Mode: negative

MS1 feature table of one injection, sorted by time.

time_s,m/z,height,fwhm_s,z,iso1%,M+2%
502,101.948,1.0e1,4,-,-,-
503,117.930,3.4e1,43,-,-,-
504,134.985,1.3e1,6,-,-,-
504,172.870,1.0e1,9,-,-,-
505,187.856,1.4e1,6,-,-,-
505,145.933,2.4e1,32,-,-,-
506,144.925,3.0e1,17,-,-,-
506,164.893,3.0e0,5,-,-,-
506,101.936,1.2e1,4,-,-,-
507,206.974,3.4e1,8,-,-,-
507,175.879,7.1e0,3,-,-,-
507,197.864,3.0e0,5,-,-,-
508,103.922,2.3e1,6,-,-,-
508,511.249,1.6e1,5,-,-,-
508,190.930,1.5e1,6,-,-,-
508,223.027,7.3e0,5,-,-,-
508,126.933,5.1e0,5,-,-,-
508,134.990,1.4e1,13,-,-,-
509,114.934,1.6e1,6,-,-,-
509,173.873,2.2e1,15,-,-,-
509,162.984,1.6e1,9,-,-,-
509,165.904,9.1e0,5,-,-,-
510,162.989,1.7e1,5,-,-,-
510,355.023,7.1e0,2,-,-,-
511,450.747,6.1e0,3,-,-,-
511,146.942,1.9e1,13,-,-,-
511,118.996,8.1e0,7,-,-,-
512,112.989,1.1e1,6,-,-,-
512,113.933,7.1e0,3,-,-,-
512,137.009,4.1e1,14,-,-,-
512,101.938,1.4e1,6,-,-,-
513,206.971,3.1e1,5,-,-,-
513,223.030,5.1e0,4,-,-,-
513,125.930,2.6e1,16,-,-,-
513,146.937,1.8e1,8,-,-,-
513,218.872,1.5e1,7,-,-,-
513,114.940,1.4e1,8,-,-,-
514,100.934,3.8e1,27,-,-,-
514,272.785,9.0e0,3,-,-,-
514,118.929,9.6e0,7,-,-,-
